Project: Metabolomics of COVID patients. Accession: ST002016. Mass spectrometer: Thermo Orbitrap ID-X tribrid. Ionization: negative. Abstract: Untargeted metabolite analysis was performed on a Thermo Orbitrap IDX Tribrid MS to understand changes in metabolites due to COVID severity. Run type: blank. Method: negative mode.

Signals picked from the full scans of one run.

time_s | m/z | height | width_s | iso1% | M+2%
2 | 336.8510 | 6.8e5 | 2 | - | -
2 | 308.8568 | 1.5e5 | 2 | - | -
2 | 340.8278 | 1.1e5 | 2 | - | -
2 | 335.8542 | 7.8e4 | 2 | - | -
2 | 472.8231 | 4.7e4 | 10 | - | -
3 | 172.8639 | 1.7e4 | 16 | - | -
4 | 126.8782 | 1.8e4 | 14 | - | -
7 | 370.0000 | 5.7e4 | 6 | - | -
10 | 170.8670 | 2.7e4 | 15 | - | -
13 | 134.8631 | 4.0e4 | 15 | - | -
13 | 370.0002 | 6.2e4 | 4 | - | -
15 | 68.9943 | 3.7e5 | 2 | - | -
15 | 88.9862 | 3.7e5 | 2 | - | -
15 | 369.9999 | 5.8e4 | 2 | - | -
16 | 235.9237 | 1.9e4 | 7 | - | -
17 | 369.9998 | 5.8e4 | 3 | - | -
19 | 96.9676 | 9.0e4 | 25 | - | -
19 | 158.8895 | 2.7e4 | 12 | - | -
20 | 146.9201 | 7.9e4 | 2 | - | -
20 | 118.9216 | 2.3e4 | 26 | - | -
22 | 174.9224 | 2.0e4 | 29 | - | -
23 | 100.9238 | 1.3e5 | 2 | - | -
23 | 112.9810 | 1.9e4 | 3 | - | -
23 | 83.9291 | 1.6e4 | 24 | - | -
23 | 100.9315 | 5.9e5 | 4 | - | -
23 | 146.9201 | 7.3e4 | 4 | - | -
24 | 114.9316 | 2.0e5 | 14 | - | -
24 | 118.9243 | 1.2e5 | 39 | - | -
25 | 241.9081 | 2.2e4 | 23 | - | -
25 | 163.8938 | 2.1e4 | 24 | - | -
25 | 191.8775 | 1.3e4 | 26 | - | -
26 | 114.9316 | 1.9e5 | 10 | - | -
26 | 261.8450 | 1.9e5 | 27 | - | -
26 | 311.8263 | 4.0e4 | 27 | - | -
27 | 262.8452 | 2.2e4 | 27 | 18 | -
27 | 136.8887 | 2.0e4 | 23 | - | -
27 | 184.9117 | 5.7e4 | 3 | - | -
27 | 89.0238 | 2.5e4 | 5 | - | -
27 | 235.9270 | 1.4e4 | 5 | - | -
28 | 100.9314 | 5.8e5 | 3 | - | -
28 | 68.9948 | 1.4e4 | 5 | - | -
29 | 100.9315 | 6.3e5 | 2 | - | -
29 | 134.8917 | 6.3e4 | 24 | - | -
29 | 215.8636 | 3.4e4 | 39 | - | -
29 | 119.9049 | 1.8e4 | 25 | - | -
29 | 199.8465 | 1.4e4 | 25 | - | -
29 | 463.7579 | 1.3e4 | 20 | - | -
30 | 100.9315 | 6.2e5 | 2 | - | -
30 | 184.9117 | 5.7e4 | 9 | - | -
30 | 256.8405 | 1.9e4 | 26 | - | -
31 | 392.8375 | 1.8e4 | 23 | - | -
31 | 369.8526 | 1.6e4 | 32 | - | -
31 | 353.8482 | 1.6e4 | 16 | - | -
32 | 482.8009 | 1.8e4 | 24 | - | -
33 | 356.8225 | 6.3e4 | 25 | - | -
33 | 378.7700 | 3.2e4 | 25 | - | -
33 | 370.0004 | 6.6e4 | 25 | - | -
33 | 353.8879 | 2.8e4 | 38 | - | -
34 | 359.8630 | 2.2e4 | 26 | - | -
34 | 326.8470 | 3.2e4 | 23 | - | -
34 | 259.8500 | 1.8e4 | 28 | - | -
34 | 212.9061 | 3.4e4 | 24 | - | -
35 | 418.8365 | 1.5e4 | 27 | - | -
35 | 492.7946 | 1.5e4 | 18 | - | -
36 | 100.9315 | 6.5e5 | 7 | - | -
36 | 439.8786 | 1.8e4 | 26 | - | -
37 | 235.9274 | 1.5e4 | 10 | - | -
37 | 217.8606 | 2.0e4 | 39 | - | -
38 | 100.9315 | 6.6e5 | 9 | - | -
38 | 424.8086 | 4.0e4 | 28 | - | -
38 | 375.8695 | 2.4e4 | 24 | - | -
39 | 241.8770 | 2.2e4 | 40 | - | -
39 | 469.7707 | 1.7e4 | 23 | - | -
39 | 446.7561 | 2.3e4 | 24 | - | -
39 | 114.9316 | 1.7e5 | 11 | - | -
39 | 158.8895 | 3.1e4 | 6 | - | -
39 | 102.9298 | 1.7e4 | 24 | - | -
39 | 353.8484 | 1.4e4 | 6 | - | -
40 | 114.9492 | 8.0e4 | 8 | - | -
41 | 500.7734 | 2.1e4 | 4 | - | -
42 | 362.8671 | 4.3e4 | 5 | 22 | -
42 | 311.8448 | 3.8e4 | 5 | - | -
42 | 178.9737 | 1.9e4 | 6 | - | -
42 | 310.8472 | 1.9e5 | 3 | - | -
42 | 309.8493 | 1.2e5 | 5 | - | -
42 | 148.9154 | 9.2e4 | 4 | - | -
42 | 275.8998 | 9.0e4 | 4 | 14 | 15
42 | 323.8772 | 7.3e4 | 3 | - | -
42 | 322.8793 | 4.2e4 | 4 | - | -
42 | 219.8465 | 3.9e4 | 3 | - | -
42 | 175.8577 | 3.6e4 | 4 | - | -
42 | 218.8487 | 2.7e4 | 5 | - | -
42 | 174.8599 | 2.3e4 | 10 | - | -
42 | 459.7726 | 2.0e4 | 2 | - | -
42 | 103.9291 | 1.8e4 | 4 | - | -
42 | 196.9173 | 1.8e4 | 5 | - | -
42 | 324.8748 | 1.7e4 | 4 | - | -
42 | 501.7714 | 1.7e4 | 3 | 52 | -
42 | 266.8583 | 1.6e4 | 3 | - | -
42 | 391.8311 | 1.4e4 | 2 | - | -
